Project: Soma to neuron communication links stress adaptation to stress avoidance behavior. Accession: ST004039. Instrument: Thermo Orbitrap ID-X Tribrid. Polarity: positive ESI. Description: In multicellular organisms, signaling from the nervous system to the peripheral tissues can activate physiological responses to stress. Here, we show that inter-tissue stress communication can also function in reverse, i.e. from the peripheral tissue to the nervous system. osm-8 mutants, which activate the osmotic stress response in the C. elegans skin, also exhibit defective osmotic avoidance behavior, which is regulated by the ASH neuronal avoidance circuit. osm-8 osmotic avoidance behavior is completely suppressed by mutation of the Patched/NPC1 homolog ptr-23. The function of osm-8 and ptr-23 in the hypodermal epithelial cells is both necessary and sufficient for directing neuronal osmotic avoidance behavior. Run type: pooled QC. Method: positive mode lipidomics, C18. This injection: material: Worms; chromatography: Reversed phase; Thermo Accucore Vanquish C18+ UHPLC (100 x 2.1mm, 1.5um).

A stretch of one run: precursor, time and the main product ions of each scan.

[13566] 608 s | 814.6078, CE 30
98.9517: 14, 184.0733: 100, 700.5400: 14, 789.7094: 14

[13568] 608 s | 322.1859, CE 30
52.4804: 88, 57.3132: 78, 226.2164: 76, 252.6451: 100

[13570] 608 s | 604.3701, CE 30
70.9636: 19, 427.2522: 37, 428.1902: 20, 428.2502: 100

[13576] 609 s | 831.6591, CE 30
146.9814: 6, 184.0732: 100, 478.5031: 2, 626.5338: 2, 648.5031: 9, 772.5031: 3

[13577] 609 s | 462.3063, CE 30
68.5239: 86, 85.7877: 79, 158.0342: 100, 165.8544: 84, 205.3931: 83, 398.5333: 83

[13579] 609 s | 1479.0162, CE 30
184.0739: 100, 317.1559: 31, 573.4829: 46, 599.5008: 40, 660.2853: 34

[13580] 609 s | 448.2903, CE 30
88.1121: 100, 101.0583: 71, 196.8563: 65, 204.1443: 60, 250.9662: 65, 279.1637: 74, 417.8311: 72

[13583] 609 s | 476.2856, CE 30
92.6513: 88, 95.0846: 100, 122.0881: 87, 160.1521: 95

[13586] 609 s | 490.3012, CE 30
75.7448: 100, 82.7826: 94, 329.1409: 90

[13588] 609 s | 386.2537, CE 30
62.6717: 74, 88.1116: 100, 97.0644: 88

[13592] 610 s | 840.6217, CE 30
184.0731: 100, 185.0759: 2, 520.6664: 1, 782.5743: 5

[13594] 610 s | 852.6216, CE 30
125.0003: 2, 180.0054: 2, 184.0731: 100, 204.0605: 2, 501.8067: 2, 690.2651: 2, 794.5660: 5

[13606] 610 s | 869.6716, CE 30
184.0735: 100, 275.1393: 26, 323.0013: 38, 379.0775: 37

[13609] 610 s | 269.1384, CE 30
123.0818: 100, 162.1234: 91, 225.8217: 97, 235.7422: 89

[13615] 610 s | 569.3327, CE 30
224.9902: 36, 238.9699: 30, 261.0991: 22, 305.3557: 26, 307.0657: 38, 323.0628: 100, 405.1393: 79, 407.1537: 33, 471.2204: 27, 487.2165: 32

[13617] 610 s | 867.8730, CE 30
123.1167: 11, 166.1597: 12, 184.0730: 100, 185.0746: 8, 202.1079: 11, 864.5477: 9

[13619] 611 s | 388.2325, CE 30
62.4232: 67, 67.2688: 68, 85.6764: 69, 88.1120: 100, 164.0130: 70

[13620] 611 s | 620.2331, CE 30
184.0744: 100, 213.7928: 35, 439.0568: 50

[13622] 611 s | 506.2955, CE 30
88.1121: 100, 92.6995: 75, 151.8448: 90, 238.4139: 72, 408.8933: 76

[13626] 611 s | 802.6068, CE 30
134.8376: 4, 184.0728: 100, 341.1805: 9, 561.7629: 5, 561.8743: 5, 663.5295: 5

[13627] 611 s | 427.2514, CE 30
68.0791: 10, 81.0256: 9, 156.1858: 8, 178.9991: 8, 194.9956: 16, 196.9746: 9, 197.0110: 10, 210.9910: 25, 213.0069: 15, 239.7570: 10, 247.0636: 13, 265.0735: 20, 279.0884: 10, 281.0677: 11, 295.0826: 10, 307.6994: 9, 418.9894: 9, 427.2509: 100

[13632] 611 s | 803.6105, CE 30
86.0904: 6, 86.0961: 24, 146.9815: 84, 184.0729: 60, 265.1656: 5, 463.2168: 5, 502.4513: 5, 599.5044: 21, 621.4860: 100, 745.4728: 38

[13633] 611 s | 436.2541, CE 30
70.9921: 52, 149.0234: 100, 203.7634: 48, 402.0314: 52

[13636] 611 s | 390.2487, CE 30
69.1843: 13, 97.1475: 14, 149.0230: 100, 167.0340: 16, 202.9292: 17

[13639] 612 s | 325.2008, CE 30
51.0478: 86, 51.6795: 86, 52.1561: 94, 69.1766: 93, 70.5462: 87, 95.4867: 93, 129.4921: 95, 139.5678: 100, 154.4861: 95, 220.8503: 93

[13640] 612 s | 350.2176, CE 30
55.0348: 82, 75.8843: 80, 82.0729: 79, 85.0642: 78, 89.8702: 85, 92.0318: 79, 101.1323: 90, 134.0205: 100, 145.1731: 83, 164.9365: 79, 173.8187: 88, 204.1937: 88, 238.0636: 87, 238.9951: 78, 274.1317: 100, 276.7693: 79, 296.8897: 88, 314.9572: 84

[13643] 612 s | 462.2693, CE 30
57.7001: 87, 64.2873: 94, 70.9866: 80, 75.2338: 84, 101.5592: 97, 137.3210: 85, 189.5379: 95, 215.4717: 100

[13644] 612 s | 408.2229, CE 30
97.0645: 100, 116.9799: 86, 160.0237: 79, 238.1681: 73, 355.9169: 73

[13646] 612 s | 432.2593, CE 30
57.8466: 86, 62.6232: 79, 72.7022: 92, 76.2067: 83, 88.1124: 87, 110.8682: 84, 281.5061: 100

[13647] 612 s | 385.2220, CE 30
60.9142: 74, 97.0650: 73, 109.0643: 100, 219.9276: 77, 232.9213: 65

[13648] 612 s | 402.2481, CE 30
56.8795: 100, 240.2459: 78

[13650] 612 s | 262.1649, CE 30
53.9652: 81, 56.7279: 92, 121.1748: 79, 138.9190: 79, 166.5635: 100, 171.7859: 77

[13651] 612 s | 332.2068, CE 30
69.4504: 75, 86.0417: 100, 93.7109: 92, 98.6591: 77, 100.5857: 73, 150.2824: 87, 169.9388: 77

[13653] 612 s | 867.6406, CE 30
184.0730: 100, 185.0766: 16, 238.0777: 6, 330.1756: 7, 340.0961: 5, 391.7455: 5, 490.5730: 6, 743.0085: 6

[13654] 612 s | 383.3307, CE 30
56.6084: 27, 62.4527: 26, 77.6433: 27, 145.1316: 25, 282.5611: 25, 383.3309: 100

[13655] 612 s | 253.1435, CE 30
61.3895: 95, 71.0152: 98, 83.3533: 99, 97.0256: 92, 132.8577: 100

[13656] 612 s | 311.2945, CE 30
101.6341: 80, 115.7509: 93, 196.2583: 100

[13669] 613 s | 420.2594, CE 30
53.2716: 100, 53.3056: 84, 101.7016: 79, 258.6114: 87, 265.9778: 93

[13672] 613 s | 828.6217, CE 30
100.1182: 4, 184.0731: 100, 185.0779: 3, 255.9200: 4, 287.8512: 3, 355.9427: 3, 399.3540: 4, 618.6640: 4, 645.4854: 5, 770.5715: 4

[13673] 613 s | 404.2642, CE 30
108.1635: 100, 167.4505: 96, 199.2447: 91

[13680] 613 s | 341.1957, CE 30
63.1525: 86, 116.9226: 100, 280.1635: 96, 338.8266: 85

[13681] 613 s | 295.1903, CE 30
75.7671: 98, 93.1878: 94, 100.8740: 100, 109.1340: 96, 109.8747: 96, 115.4042: 90, 123.5570: 91

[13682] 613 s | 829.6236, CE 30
146.9815: 53, 153.9249: 6, 184.0733: 100, 185.0777: 6, 647.5018: 54, 770.5571: 9, 771.5012: 22

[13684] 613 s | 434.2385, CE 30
93.0626: 87, 128.0237: 86, 241.8719: 87, 329.0376: 100

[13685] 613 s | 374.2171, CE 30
53.8421: 81, 54.3090: 76, 101.8036: 84, 153.2734: 87, 213.0630: 83, 228.3073: 100, 269.4686: 94, 303.3535: 78

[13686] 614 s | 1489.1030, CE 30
184.0729: 100, 256.3207: 12, 268.9708: 12, 322.2188: 14, 394.7646: 12, 709.4664: 13

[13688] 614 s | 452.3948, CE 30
58.3523: 92, 62.7071: 86, 80.9572: 96, 85.0701: 98, 85.1857: 100, 132.1199: 86, 180.7660: 96

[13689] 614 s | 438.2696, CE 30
52.0892: 66, 56.2751: 82, 89.0592: 100, 131.1918: 82, 174.0459: 75, 182.3164: 84, 239.1493: 71

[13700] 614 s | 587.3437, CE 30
77.1131: 32, 120.1660: 32, 221.2489: 36, 231.6094: 38, 427.2527: 100, 557.4099: 35

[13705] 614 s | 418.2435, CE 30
123.1617: 85, 154.9119: 81, 306.2332: 81, 359.0525: 100

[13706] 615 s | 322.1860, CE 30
50.5174: 93, 52.7410: 90, 64.5145: 100, 141.5620: 97, 147.5905: 99, 254.5911: 100

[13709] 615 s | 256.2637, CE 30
51.1204: 18, 52.4169: 20, 60.0039: 21, 154.1673: 18, 256.2628: 100

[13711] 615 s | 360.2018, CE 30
107.1363: 93, 120.8540: 91, 122.2440: 100, 174.6789: 100

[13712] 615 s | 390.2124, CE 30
57.0698: 17, 88.1122: 19, 149.0229: 100, 198.8741: 16

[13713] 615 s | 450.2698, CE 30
118.9246: 94, 200.2272: 84, 247.2303: 91, 320.2962: 100

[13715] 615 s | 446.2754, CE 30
62.0630: 74, 88.1121: 100, 425.0578: 64, 437.1548: 66

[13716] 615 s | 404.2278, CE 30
59.0498: 79, 59.6594: 88, 78.5690: 100, 82.5018: 73, 88.1118: 92, 88.4360: 83, 91.8386: 83, 105.6074: 77, 130.3984: 88

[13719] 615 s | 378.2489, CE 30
73.2031: 62, 99.0440: 100, 114.1831: 64, 117.2459: 62, 130.3361: 59, 228.4110: 61, 333.0422: 66

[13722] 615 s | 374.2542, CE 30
88.1121: 100, 100.7526: 52, 118.8225: 44, 120.9192: 45, 194.8645: 52, 211.5673: 56

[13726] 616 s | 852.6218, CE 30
124.9997: 1, 184.0733: 100, 185.0766: 1, 794.5697: 7

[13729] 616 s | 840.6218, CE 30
176.9423: 5, 184.0730: 100, 389.3518: 6, 610.5081: 5, 782.5599: 8

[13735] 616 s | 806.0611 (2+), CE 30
184.0731: 100, 524.3188: 2, 589.5173: 2, 600.5128: 2, 621.4794: 2, 622.4891: 10, 623.4971: 2, 633.4825: 3, 746.4896: 6, 747.4825: 2, 816.5562: 1

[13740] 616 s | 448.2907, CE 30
55.7721: 78, 74.8748: 82, 88.1116: 100, 135.8546: 81

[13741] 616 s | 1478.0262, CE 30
184.0730: 100, 298.0820: 39, 477.3019: 42, 558.0544: 38, 633.4852: 59, 716.9809: 49

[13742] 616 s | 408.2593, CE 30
50.9429: 72, 51.7149: 72, 52.2778: 78, 56.1852: 100, 57.5316: 80, 86.1476: 77, 99.0097: 70

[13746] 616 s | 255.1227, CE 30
64.4815: 95, 90.2641: 79, 109.7598: 89, 141.8310: 76, 162.9145: 100

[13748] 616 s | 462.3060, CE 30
88.1120: 100, 250.1250: 78, 258.9251: 83, 327.2231: 87

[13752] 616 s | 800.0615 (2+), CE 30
184.0733: 100, 185.0777: 15, 186.0773: 14, 292.8623: 9, 341.3111: 8, 552.4486: 9, 1017.3220: 10

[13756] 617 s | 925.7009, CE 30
130.8503: 5, 184.0731: 100, 301.0126: 7, 469.4304: 6, 637.2086: 7, 812.6551: 6

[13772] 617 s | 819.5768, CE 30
86.0967: 4, 104.1065: 2, 124.9999: 2, 146.9820: 5, 170.0585: 2, 184.0732: 100, 635.4948: 3, 636.4953: 4, 650.5245: 4

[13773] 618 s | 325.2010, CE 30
53.1425: 95, 67.0600: 98, 67.4498: 95, 69.6154: 100, 81.1793: 99, 84.7556: 95, 147.7627: 99

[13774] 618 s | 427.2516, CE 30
52.6584: 81, 54.2063: 81, 54.7674: 81, 59.1477: 85, 63.7685: 87, 70.0572: 99, 70.8177: 89, 99.4912: 97, 104.4756: 78, 209.9599: 94, 427.2487: 100

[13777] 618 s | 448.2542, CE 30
52.7168: 40, 61.9744: 43, 62.1018: 34, 88.1120: 100, 214.4676: 40, 241.5553: 42

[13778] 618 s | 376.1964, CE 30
68.8430: 83, 97.0648: 100, 101.5600: 89, 217.1139: 84
